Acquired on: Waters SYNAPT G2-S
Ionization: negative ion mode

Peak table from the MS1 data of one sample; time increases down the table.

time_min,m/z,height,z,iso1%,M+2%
6.27,767.546,3.6e2,1,64,-
6.27,195.103,3.2e2,-,-,-
6.27,232.915,2.6e2,-,-,-
6.27,241.108,2.5e2,-,-,-
6.29,481.028,1.2e3,-,-,-
6.29,549.016,1.2e3,-,-,-
6.29,339.037,9.1e2,-,-,-
6.29,407.024,6.3e2,-,-,-
6.29,468.898,3.7e2,-,-,-
6.29,243.055,3.5e2,-,-,-
6.29,494.910,3.2e2,-,-,-
6.29,267.039,3.0e2,-,-,-
6.29,178.066,2.5e2,-,-,-
6.31,475.012,7.1e2,-,-,-
6.31,542.997,4.0e2,-,-,-
6.31,360.973,3.0e2,-,-,-
6.31,195.908,2.8e2,-,-,-
6.31,141.092,2.8e2,-,-,-
6.31,303.232,2.7e2,-,-,-
6.31,163.075,2.6e2,-,-,-
6.32,169.087,5.2e2,-,-,-
6.32,767.533,3.6e2,-,-,-
6.32,509.136,3.5e2,-,-,-
6.32,165.090,3.4e2,-,-,-
6.32,186.929,2.7e2,-,-,-
6.34,351.252,3.4e2,-,-,-
6.34,265.106,3.2e2,-,-,-
6.34,162.955,3.2e2,-,-,-
6.36,171.103,1.6e3,-,-,-
6.36,243.125,5.3e2,-,-,-
6.36,213.056,3.8e2,-,-,-
6.38,239.090,1.0e3,-,-,-
6.38,145.087,8.4e2,-,-,-
6.38,213.075,4.8e2,-,-,-
6.38,385.938,3.8e2,-,-,-
6.38,528.859,3.5e2,-,-,-
6.39,138.020,5.0e2,-,-,-
6.39,297.120,3.5e2,-,-,-
6.39,300.907,3.0e2,-,-,-
6.39,196.984,2.6e2,-,-,-
6.41,254.918,2.8e2,-,-,-
6.44,173.118,6.0e2,-,-,-
6.44,308.917,4.4e2,-,-,-
6.44,724.873,3.2e2,-,-,-
6.44,159.894,2.6e2,-,-,-
6.46,718.245,3.8e2,-,-,-
6.46,269.101,3.5e2,-,-,-
6.46,372.900,2.6e2,-,-,-
6.47,166.911,6.6e2,-,-,-
6.47,510.881,3.3e2,-,-,-
6.47,241.105,2.5e2,-,-,-
6.49,293.103,3.6e2,-,-,-
6.49,244.887,3.3e2,-,-,-
6.49,292.986,3.3e2,-,-,-
6.51,254.908,5.2e2,-,-,-
6.51,887.557,2.9e2,-,-,-
6.52,333.029,4.8e2,-,-,-
6.52,240.930,3.1e2,-,-,-
6.52,281.102,2.9e2,-,-,-
6.52,376.905,2.6e2,-,-,-
6.54,512.267,3.7e2,-,-,-
6.54,176.960,2.7e2,-,-,-
6.54,255.124,2.6e2,-,-,-
6.56,718.854,3.6e2,-,-,-
6.56,602.860,3.1e2,-,-,-
6.58,453.925,4.2e2,-,-,-
6.58,243.947,3.4e2,-,-,-
6.59,283.116,3.0e2,-,-,-
6.62,134.007,1.1e3,-,-,-
6.62,243.124,6.8e2,-,-,-
6.62,738.508,3.5e2,-,-,-
6.62,488.894,3.3e2,-,-,-
6.64,309.100,8.7e2,-,-,-
6.64,397.147,7.0e2,-,-,-
6.64,265.107,5.7e2,-,-,-
6.64,89.025,4.8e2,-,-,-
6.64,599.763,3.7e2,-,-,-
6.64,255.070,3.6e2,-,-,-
6.66,375.166,1.2e3,-,-,-
6.66,588.269,1.2e3,2,53,-
6.66,610.252,4.1e2,-,-,-
6.66,256.910,3.8e2,-,-,-
6.66,196.025,3.3e2,-,-,-
6.66,207.103,3.0e2,-,-,-
6.66,596.247,2.6e2,-,-,-
6.67,209.119,1.2e3,-,-,-
6.67,350.160,7.7e2,-,-,-
6.67,253.051,4.6e2,-,-,-
6.67,579.027,3.2e2,-,-,-
6.67,430.840,2.8e2,-,-,-
6.69,255.053,1.3e3,-,-,-
6.69,199.097,5.8e2,-,-,-
6.69,443.051,5.7e2,-,-,-
6.69,295.117,4.8e2,-,-,-
6.69,511.038,4.2e2,-,-,-
6.69,213.015,4.0e2,-,-,-
6.69,211.098,3.9e2,-,-,-
6.69,227.129,3.1e2,-,-,-
6.69,878.585,2.9e2,-,-,-
6.71,375.065,8.5e2,-,-,-
6.71,333.639,5.5e2,-,-,-
6.71,307.077,5.4e2,-,-,-
6.71,257.139,3.0e2,-,-,-
6.71,162.968,2.8e2,-,-,-
6.72,193.085,1.4e3,-,-,-
6.74,213.114,1.2e3,-,-,-
6.74,301.060,6.0e2,-,-,-
6.74,241.108,5.8e2,-,-,-
6.74,369.047,3.9e2,-,-,-
6.74,197.118,3.0e2,-,-,-
6.76,257.081,5.7e2,-,-,-
6.76,281.102,5.6e2,-,-,-
6.76,768.539,4.9e2,-,-,-
6.76,824.541,3.9e2,-,-,-
6.76,854.595,3.2e2,-,-,-
6.76,237.075,3.0e2,-,-,-
6.78,200.881,2.8e2,-,-,-
6.78,251.051,2.5e2,-,-,-
6.80,285.040,8.5e2,-,-,-
6.80,227.090,5.1e2,-,-,-
6.82,159.103,4.5e2,-,-,-
6.82,738.501,4.2e2,1,46,-
6.82,580.839,3.5e2,-,-,-
6.84,850.559,5.7e2,-,-,-
6.84,764.517,5.2e2,-,-,-
6.84,237.114,4.8e2,-,-,-
6.84,924.558,4.1e2,1,76,-
6.84,810.536,4.1e2,-,-,-
6.84,258.917,3.4e2,-,-,-
6.84,463.288,3.1e2,-,-,-
6.84,874.558,3.1e2,-,-,-
6.84,352.859,2.9e2,-,-,-
6.86,802.558,1.1e3,-,-,-
6.86,861.544,3.6e2,1,56,-
6.86,536.881,2.5e2,-,-,-
6.87,183.102,1.3e3,-,-,-
6.87,139.113,8.7e2,-,-,-
6.87,748.525,3.9e2,-,-,-
6.87,582.274,3.5e2,-,-,-
6.87,358.936,3.0e2,-,-,-
6.87,155.108,3.0e2,-,-,-
6.87,277.107,2.6e2,-,-,-
6.87,322.894,2.6e2,-,-,-
6.87,747.513,2.4e2,-,-,-
6.89,268.868,3.2e2,-,-,-
6.89,716.523,2.7e2,-,-,-
6.89,442.891,2.6e2,-,-,-
6.89,191.108,2.4e2,-,-,-
6.91,301.129,1.4e3,-,-,-
6.91,562.239,4.0e2,-,-,-
6.91,318.952,3.3e2,-,-,-
6.91,243.947,2.8e2,-,-,-
6.91,728.846,2.8e2,-,-,-
6.91,311.935,2.8e2,-,-,-
6.91,333.134,2.8e2,-,-,-
6.92,285.076,1.6e3,-,-,-
6.92,303.087,1.1e3,-,-,-
6.92,544.259,6.2e2,-,-,-
6.92,580.252,5.5e2,-,-,-
6.92,878.589,4.0e2,-,-,-
6.92,407.154,3.7e2,-,-,-
6.92,351.142,3.4e2,-,-,-
6.92,324.897,3.0e2,-,-,-
6.92,250.965,2.8e2,-,-,-
6.92,829.576,2.8e2,-,-,-
6.92,393.191,2.6e2,-,-,-
6.92,293.101,2.6e2,-,-,-
6.94,251.095,8.4e2,-,-,-
6.94,366.929,5.0e2,-,-,-
6.94,466.855,4.4e2,-,-,-
6.94,566.238,3.9e2,-,-,-
6.94,273.132,3.7e2,-,-,-
6.94,903.513,3.6e2,-,-,-
6.94,746.511,3.6e2,-,-,-
6.94,297.133,3.6e2,-,-,-
6.94,343.212,3.2e2,-,-,-
6.94,87.009,3.0e2,-,-,-
6.96,854.589,8.2e2,1,43,-
6.96,764.529,5.2e2,-,-,-
6.96,295.118,4.6e2,-,-,-
6.96,251.128,2.7e2,-,-,-
6.99,187.134,8.5e2,-,-,-
6.99,210.951,3.2e2,-,-,-
6.99,392.885,3.1e2,-,-,-
6.99,442.895,2.9e2,-,-,-
6.99,792.548,2.6e2,-,-,-
7.00,185.118,1.5e3,-,-,-
7.00,255.116,9.6e2,-,-,-
7.00,253.105,9.0e2,-,-,-
7.00,389.181,5.2e2,-,-,-
7.00,723.514,3.5e2,-,-,-
7.00,190.928,3.2e2,-,-,-
7.00,502.897,2.8e2,-,-,-
7.00,765.523,2.7e2,-,-,-
7.02,371.244,3.7e2,-,-,-
7.02,388.912,3.4e2,-,-,-
7.02,452.276,3.2e2,-,-,-
7.02,240.929,3.2e2,-,-,-
7.02,313.127,3.0e2,-,-,-
7.04,345.156,1.5e3,-,-,-
7.04,367.137,1.3e3,-,-,-
7.04,209.084,7.4e2,-,-,-
7.04,284.931,3.6e2,-,-,-
7.04,970.498,3.5e2,-,-,-
7.04,86.977,3.2e2,-,-,-
7.04,181.123,2.6e2,-,-,-
7.04,749.529,2.5e2,-,-,-
7.06,235.100,1.7e3,-,-,-
7.06,301.060,1.2e3,-,-,-
7.06,375.064,1.2e3,-,-,-
7.06,443.051,1.2e3,-,-,-
7.06,369.048,5.9e2,-,-,-
7.06,511.039,5.5e2,-,-,-
7.06,579.025,4.9e2,-,-,-
7.06,363.181,3.8e2,-,-,-
7.06,886.561,3.0e2,-,-,-
7.06,162.894,2.9e2,-,-,-
7.06,278.008,2.9e2,-,-,-
7.06,838.550,2.7e2,-,-,-
7.06,527.294,2.6e2,-,-,-
7.07,273.076,9.7e2,-,-,-
7.07,127.113,7.7e2,-,-,-
7.07,125.097,5.1e2,-,-,-
7.07,802.546,4.0e2,-,-,-
7.07,365.194,3.1e2,-,-,-
7.07,135.972,2.5e2,-,-,-
7.07,794.562,2.4e2,-,-,-
7.09,225.114,9.6e2,-,-,-
7.09,153.092,6.2e2,-,-,-
7.09,313.119,3.6e2,-,-,-
7.09,237.074,3.2e2,-,-,-
7.09,283.109,2.9e2,-,-,-
7.11,509.217,9.9e2,-,-,-
7.11,582.882,6.2e2,-,-,-
7.11,788.532,3.3e2,-,-,-
7.11,792.857,2.8e2,-,-,-
7.11,461.124,2.8e2,-,-,-
7.11,213.964,2.6e2,-,-,-
7.12,309.099,5.2e2,-,-,-
7.14,169.971,1.2e3,-,-,-
7.14,358.939,7.8e2,-,-,-
7.14,689.245,7.4e2,-,-,-
7.14,102.035,6.8e2,-,-,-
7.14,311.932,3.3e2,-,-,-
7.14,722.828,3.0e2,-,-,-
7.14,728.847,2.6e2,-,-,-
7.17,298.114,4.0e2,-,-,-
7.19,832.507,4.1e2,-,-,-
7.19,300.904,3.7e2,-,-,-
7.19,534.839,3.0e2,-,-,-
7.19,879.592,2.7e2,-,-,-
7.19,375.066,2.6e2,-,-,-
7.20,292.891,3.7e2,-,-,-
7.20,862.543,3.3e2,-,-,-
7.20,295.011,3.3e2,-,-,-
7.20,205.123,2.9e2,-,-,-
7.20,214.914,2.6e2,-,-,-
7.20,392.884,2.6e2,-,-,-
7.20,372.159,2.5e2,-,-,-
7.22,269.045,8.5e2,-,-,-
7.22,533.252,6.9e2,-,-,-
7.22,263.877,3.3e2,-,-,-
7.22,256.910,2.6e2,-,-,-
7.22,146.938,2.6e2,-,-,-
7.24,279.124,1.4e3,-,-,-
7.24,241.106,6.3e2,-,-,-
7.24,261.113,4.1e2,-,-,-
7.24,653.591,3.7e2,-,-,-
7.24,352.919,3.5e2,-,-,-
7.24,748.532,3.0e2,-,-,-
7.24,239.129,2.4e2,-,-,-
7.26,273.076,1.3e3,-,-,-
7.26,760.512,3.0e2,-,-,-
7.26,240.929,2.9e2,-,-,-
7.27,227.129,1.3e3,-,-,-
7.27,295.117,9.3e2,-,-,-
7.27,274.881,4.0e2,-,-,-
7.27,322.894,3.5e2,-,-,-
7.27,176.961,2.7e2,-,-,-
7.27,792.557,2.5e2,-,-,-
7.27,475.142,2.5e2,-,-,-
7.27,195.066,2.4e2,-,-,-
7.29,329.066,1.7e3,-,-,-
7.29,886.554,6.1e2,-,-,-
7.29,637.256,6.0e2,-,-,-
7.29,255.123,2.9e2,-,-,-
7.29,858.517,2.8e2,-,-,-
7.31,518.870,5.9e2,-,-,-
7.31,207.102,5.6e2,-,-,-
7.31,268.869,2.6e2,-,-,-
7.32,305.098,1.5e3,-,-,-
7.32,528.301,4.8e2,-,-,-
7.32,498.289,4.5e2,-,-,-
7.32,524.302,3.7e2,-,-,-
7.32,181.124,3.5e2,-,-,-
7.32,374.905,3.4e2,-,-,-
7.32,375.182,2.6e2,-,-,-
7.35,197.118,1.2e3,-,-,-
7.35,309.133,7.1e2,-,-,-
7.37,614.208,8.2e2,-,-,-
7.37,630.234,4.0e2,-,-,-
7.37,592.225,3.5e2,-,-,-
7.37,196.024,2.9e2,-,-,-
7.37,136.937,2.6e2,-,-,-
7.39,253.106,6.5e2,-,-,-
7.39,314.907,3.2e2,-,-,-
7.40,185.119,7.9e2,-,-,-
7.40,788.537,5.9e2,-,-,-
7.40,593.266,4.9e2,-,-,-
7.40,199.089,4.9e2,-,-,-
7.40,437.266,2.8e2,-,-,-
7.40,889.566,2.6e2,-,-,-
7.40,953.533,2.6e2,-,-,-
7.42,141.092,1.2e3,-,-,-
7.42,461.126,5.1e2,-,-,-
7.42,637.250,3.4e2,-,-,-
7.42,167.108,3.2e2,-,-,-
7.42,466.888,2.8e2,-,-,-
7.42,899.483,2.4e2,-,-,-
7.44,413.195,8.6e2,-,-,-
7.44,223.098,5.8e2,-,-,-
7.44,304.236,3.7e2,-,-,-
7.44,856.512,3.7e2,-,-,-
7.44,876.487,3.5e2,-,-,-
7.44,434.913,3.1e2,-,-,-
7.44,492.344,3.1e2,-,-,-
7.44,297.133,2.7e2,-,-,-
7.44,394.887,2.7e2,-,-,-
7.44,125.025,2.7e2,-,-,-
7.44,237.075,2.4e2,-,-,-
7.46,263.129,5.0e2,-,-,-
7.46,566.346,4.1e2,-,-,-
7.46,796.230,3.3e2,-,-,-
7.46,190.928,2.6e2,-,-,-
7.46,283.153,2.5e2,-,-,-
7.47,652.587,6.8e2,-,-,-
7.47,570.272,6.0e2,-,-,-
7.47,353.113,4.9e2,-,-,-
7.47,443.082,4.2e2,-,-,-
7.47,186.073,4.0e2,-,-,-
7.47,876.498,3.8e2,-,-,-
7.47,341.112,3.6e2,-,-,-
7.47,365.196,3.5e2,-,-,-
7.47,323.152,3.1e2,-,-,-
7.47,760.508,2.5e2,-,-,-
7.49,417.212,1.2e3,-,-,-
7.49,318.011,1.1e3,-,-,-
7.49,313.119,5.9e2,-,-,-
7.49,225.150,5.2e2,-,-,-
7.49,564.255,4.7e2,-,-,-
7.49,311.167,4.6e2,-,-,-
7.49,427.209,3.7e2,-,-,-
7.49,372.159,3.1e2,-,-,-
7.49,349.166,2.4e2,-,-,-
7.49,650.866,2.4e2,-,-,-
7.51,232.924,8.7e2,-,-,-
7.51,293.140,6.5e2,-,-,-
7.51,299.093,6.0e2,-,-,-
7.51,173.119,5.9e2,-,-,-
7.51,325.147,4.6e2,-,-,-
7.51,382.896,4.3e2,-,-,-
7.51,781.297,3.0e2,-,-,-
7.51,129.976,3.0e2,-,-,-
7.51,187.135,2.8e2,-,-,-
7.51,459.169,2.6e2,-,-,-
7.54,221.118,7.7e2,-,-,-
7.54,311.622,5.3e2,-,-,-
7.54,317.101,2.7e2,-,-,-
7.55,199.134,1.1e3,-,-,-
7.55,562.242,3.7e2,-,-,-
7.55,335.150,3.5e2,-,-,-
7.55,127.113,3.2e2,-,-,-
7.55,851.552,2.6e2,-,-,-
7.55,263.165,2.4e2,-,-,-
7.57,179.071,6.9e2,-,-,-
7.57,856.507,6.5e2,-,-,-
7.57,774.538,3.9e2,-,-,-
7.59,183.103,4.0e2,-,-,-
7.59,469.219,4.0e2,-,-,-
7.59,265.107,3.4e2,-,-,-
7.59,503.288,3.3e2,-,-,-
7.59,297.170,3.2e2,-,-,-
7.59,191.107,2.9e2,-,-,-
7.59,507.273,2.8e2,-,-,-
7.59,193.124,2.7e2,-,-,-
7.60,465.207,1.1e3,-,-,-
7.60,533.195,7.8e2,-,-,-
7.60,838.561,6.4e2,1,48,-
7.60,239.129,6.3e2,-,-,-
7.60,820.183,5.4e2,-,-,-
7.60,267.113,5.0e2,-,-,-
7.60,443.052,4.7e2,-,-,-
7.60,760.513,4.3e2,-,-,-
7.60,233.118,3.7e2,-,-,-
7.60,394.140,3.2e2,-,-,-
7.60,749.534,2.8e2,-,-,-
7.60,413.187,2.6e2,-,-,-
7.62,496.273,1.6e3,-,-,-
7.62,195.101,1.6e3,-,-,-
7.62,239.090,1.4e3,-,-,-
